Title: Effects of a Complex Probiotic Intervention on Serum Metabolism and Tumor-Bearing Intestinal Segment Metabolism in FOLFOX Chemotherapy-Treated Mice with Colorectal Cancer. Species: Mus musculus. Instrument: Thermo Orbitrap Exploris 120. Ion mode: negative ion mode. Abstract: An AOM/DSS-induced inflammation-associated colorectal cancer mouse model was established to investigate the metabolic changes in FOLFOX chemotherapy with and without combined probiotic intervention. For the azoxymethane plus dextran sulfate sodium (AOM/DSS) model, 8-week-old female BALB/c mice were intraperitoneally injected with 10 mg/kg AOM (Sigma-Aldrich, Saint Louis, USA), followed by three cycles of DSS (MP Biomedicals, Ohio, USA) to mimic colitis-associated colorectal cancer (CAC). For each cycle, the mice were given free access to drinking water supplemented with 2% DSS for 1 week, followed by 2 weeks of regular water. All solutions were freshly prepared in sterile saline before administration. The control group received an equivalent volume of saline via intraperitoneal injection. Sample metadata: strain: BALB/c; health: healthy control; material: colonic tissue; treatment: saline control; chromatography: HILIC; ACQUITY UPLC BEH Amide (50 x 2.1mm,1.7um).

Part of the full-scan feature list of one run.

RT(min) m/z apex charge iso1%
4.46 510.859 3.6e5 - -
4.46 264.951 3.6e5 - -
4.46 370.979 2.9e5 - -
4.46 414.844 2.4e5 - -
4.46 350.927 2.3e5 - -
4.46 178.884 2.1e5 - -
4.46 242.990 2.0e5 - -
4.46 610.797 1.9e5 - -
4.46 646.789 1.8e5 - -
4.46 336.972 1.7e5 - -
4.46 608.835 1.6e5 - -
4.47 582.116 1.3e6 1 25
4.47 330.879 5.2e5 - -
4.47 290.554 3.3e5 - -
4.47 526.832 2.4e5 - -
4.47 266.967 2.0e5 - -
4.48 673.859 2.2e5 - -
4.48 344.985 2.1e5 - -
4.48 555.863 1.8e5 - -
4.48 282.961 1.6e5 - -
4.49 136.964 1.5e6 - -
4.49 357.946 7.1e5 - -
4.49 158.925 6.4e5 - -
4.49 322.956 5.2e5 - -
4.49 387.116 3.4e5 - -
4.49 749.852 2.7e5 - -
4.49 471.897 2.6e5 - -
4.49 373.921 2.6e5 - -
4.49 219.977 2.4e5 - -
4.49 667.849 2.1e5 - -
4.49 275.943 2.1e5 - -
4.49 234.940 2.1e5 - -
4.49 575.883 1.7e5 - -
4.49 196.950 1.6e5 - -
4.49 275.016 1.6e5 - -
4.49 595.993 1.5e5 - -
4.49 222.014 1.5e5 - -
4.49 477.906 1.5e5 - -
4.50 237.988 2.0e6 1 2
4.50 329.986 8.8e5 - -
4.50 531.917 7.7e5 - -
4.50 672.937 7.1e5 1 8
4.50 259.970 7.1e5 - -
4.50 433.941 6.2e5 - -
4.50 455.924 5.4e5 - -
4.50 651.876 4.9e5 - -
4.50 694.919 4.8e5 - -
4.50 335.964 4.7e5 - -
4.50 258.985 3.2e5 - -
4.50 792.895 2.9e5 - -
4.50 715.981 2.7e5 - -
4.50 596.942 2.5e5 - -
4.50 569.873 2.1e5 - -
4.50 813.960 2.1e5 - -
4.50 281.030 2.1e5 - -
4.50 689.832 1.7e5 - -
4.50 498.966 1.6e5 - -
4.50 314.992 1.6e5 - -
4.51 574.960 4.5e5 - -
4.51 770.914 4.1e5 - -
4.51 553.900 3.8e5 - -
4.51 196.985 2.2e5 - -
4.51 710.893 2.0e5 - -
4.51 400.988 1.9e5 - -
4.51 890.871 1.6e5 - -
4.52 390.899 5.6e5 - -
4.52 629.894 3.6e5 - -
4.52 98.955 1.6e5 - -
4.53 296.981 4.6e5 - -
4.53 330.095 1.6e5 - -
4.55 400.027 6.7e5 - -
4.56 709.119 2.1e6 1 26
4.56 462.065 4.1e5 - -
4.56 807.096 4.1e5 1 30
4.56 731.101 3.0e5 - -
4.56 667.062 2.8e5 1 26
4.56 633.124 2.7e5 - -
4.56 230.529 2.2e5 - -
4.56 829.077 1.9e5 - -
4.56 905.072 1.9e5 - -
4.56 368.050 1.7e5 - -
4.56 333.027 1.6e5 - -
4.57 358.964 8.5e5 - -
4.57 198.964 3.5e5 - -
4.57 286.980 2.9e5 - -
4.57 306.066 1.8e5 - -
4.59 714.983 2.4e5 - -
4.60 519.030 4.3e5 - -
4.60 89.991 2.7e5 - -
4.60 421.053 2.5e5 - -
4.60 323.077 2.2e5 1 32
4.60 617.006 2.2e5 - -
4.60 812.960 2.1e5 - -
4.61 671.941 3.5e5 - -
4.62 463.100 3.8e5 1 11
4.62 513.944 2.4e5 - -
4.62 392.071 2.1e5 - -
4.62 681.035 1.8e5 - -
4.62 425.144 1.7e5 - -
4.63 280.034 2.3e6 1 5
4.63 475.988 2.1e6 1 7
4.63 168.042 1.7e6 1 6
4.63 378.011 1.2e6 1 7
4.63 573.964 1.2e6 - -
4.63 497.970 6.2e5 - -
4.63 561.077 5.8e5 1 12
4.63 659.053 5.2e5 1 15
4.63 399.993 4.8e5 - -
4.63 693.923 3.9e5 - -
4.63 757.030 3.7e5 - -
4.63 855.006 3.6e5 1 19
4.63 791.899 2.2e5 - -
4.63 709.896 1.7e5 - -
4.63 583.059 1.7e5 - -
4.63 779.012 1.7e5 - -
4.63 241.058 1.5e5 - -
4.64 595.947 5.5e5 - -
4.64 611.920 2.1e5 - -
4.64 415.967 1.8e5 - -
4.67 362.037 1.8e5 - -
4.68 368.998 2.3e5 - -
4.68 194.928 1.7e5 - -
4.69 288.986 1.5e5 - -
4.72 186.964 1.3e6 - -
4.72 198.917 5.2e5 - -
4.73 532.841 3.0e5 - -
4.73 534.803 2.1e5 - -
4.73 88.991 2.0e5 - -
4.74 254.912 1.9e6 - -
4.74 216.928 1.4e6 - -
4.74 236.902 1.2e6 - -
4.74 334.878 1.0e6 1 6
4.74 232.902 4.4e5 - -
4.74 197.894 3.0e5 - -
4.74 548.814 2.9e5 - -
4.74 450.838 2.9e5 - -
4.74 312.941 2.0e5 - -
4.74 171.910 1.8e5 - -
4.74 394.845 1.6e5 - -
4.76 434.864 3.7e5 - -
4.76 291.082 3.2e5 - -
4.77 454.837 2.0e5 - -
4.79 467.034 5.3e5 - -
4.79 271.080 3.2e5 - -
4.79 489.017 2.5e5 - -
4.79 565.010 2.3e5 - -
4.79 369.058 1.9e5 - -
4.80 173.104 1.5e6 1 8
4.80 586.993 2.1e5 - -
4.81 228.920 1.2e6 - -
4.81 343.993 1.2e6 1 14
4.81 391.039 3.0e5 - -
4.82 293.062 3.2e5 - -
4.86 145.098 5.3e5 - -
4.86 159.965 4.0e5 - -
4.87 255.106 2.0e5 - -
4.88 323.145 2.2e5 - -
4.89 156.936 2.2e5 - -
4.89 421.122 1.6e5 - -
4.90 282.974 5.3e5 - -
4.90 191.010 3.0e5 - -
4.90 269.942 2.5e5 - -
4.91 270.938 1.0e6 - -
4.97 178.972 7.1e5 - -
4.97 118.998 4.6e5 - -
4.98 336.886 4.8e5 - -
5.00 356.860 2.8e5 - -
5.02 210.972 9.7e5 - -
5.02 209.975 2.3e5 - -
5.02 281.014 1.7e5 - -
5.03 116.928 6.2e5 - -
5.03 274.871 5.5e5 - -
5.03 314.879 5.2e5 - -
5.03 116.982 2.5e5 - -
5.04 294.992 1.8e6 1 8
5.04 313.003 5.0e5 - -
5.04 352.860 3.5e5 - -
5.06 330.995 2.7e5 1 13
5.07 174.937 2.0e5 - -
5.08 314.858 2.0e5 - -
5.12 293.996 4.6e5 - -
5.12 310.854 3.7e5 - -
5.12 309.855 3.6e5 - -
5.12 385.005 2.5e5 - -
5.12 274.989 1.7e5 - -
5.13 312.854 5.1e5 - -
5.13 352.848 2.1e5 1 26
5.13 308.854 1.9e5 - -
5.13 284.919 1.6e5 - -
5.14 246.949 3.9e5 - -
5.14 348.915 3.7e5 - -
5.15 252.923 1.1e6 - -
5.15 195.905 1.0e6 1 9
5.15 312.890 6.2e5 - -
5.15 371.973 5.8e5 - -
5.15 450.947 4.4e5 1 21
5.15 330.901 3.9e5 1 17
5.15 276.894 2.7e5 - -
5.15 311.855 2.5e5 - -
5.15 274.880 2.3e5 - -
5.15 348.900 1.5e5 - -
5.17 174.946 2.1e6 - -
5.17 234.913 1.4e6 - -
5.17 366.926 1.4e6 1 18
5.17 287.952 1.3e6 - -
5.17 289.948 5.7e5 1 17
5.17 273.882 5.6e5 - -
5.17 350.859 4.7e5 1 26
5.17 290.945 3.5e5 - -
5.17 192.911 3.4e5 - -
5.17 298.931 3.4e5 - -
5.17 365.929 3.3e5 - -
5.17 196.903 3.1e5 - -
5.17 306.856 3.0e5 - -
5.17 132.030 2.3e5 - -
5.17 240.870 1.7e5 - -
5.17 310.929 1.7e5 - -
5.18 82.954 6.0e5 - -
5.18 325.183 4.0e5 - -
5.18 390.980 3.3e5 1 18
5.18 444.903 3.1e5 1 26
5.18 311.168 2.6e5 1 17
5.18 390.831 2.2e5 - -
5.18 84.951 2.0e5 - -
5.18 388.831 1.6e5 - -
5.18 387.832 1.6e5 - -
5.18 254.883 1.5e5 - -
5.18 235.912 1.5e5 - -
5.19 262.952 1.1e6 - -
5.19 340.930 7.0e5 1 17
5.19 181.947 3.5e5 - -
5.19 200.943 2.1e5 - -
5.20 166.983 4.9e5 - -
5.20 260.975 1.9e5 - -
5.21 227.004 2.2e5 - -
5.21 294.905 1.5e5 - -
5.23 154.062 2.3e5 - -
5.23 173.965 1.7e5 - -
5.24 247.989 2.8e5 - -
5.24 282.957 1.9e5 - -
5.25 172.957 1.1e6 - -
5.26 232.978 1.8e5 - -
5.29 154.947 7.2e5 - -
5.29 336.898 2.9e5 - -
5.30 313.930 6.3e5 - -
5.30 314.928 1.7e5 - -
5.30 196.994 1.7e5 - -
5.32 232.924 2.6e5 - -
5.32 223.019 1.5e5 - -
5.33 235.953 2.0e6 - -
5.34 236.952 2.5e5 1 16
5.42 276.931 5.2e5 - -
5.49 278.928 1.5e5 - -
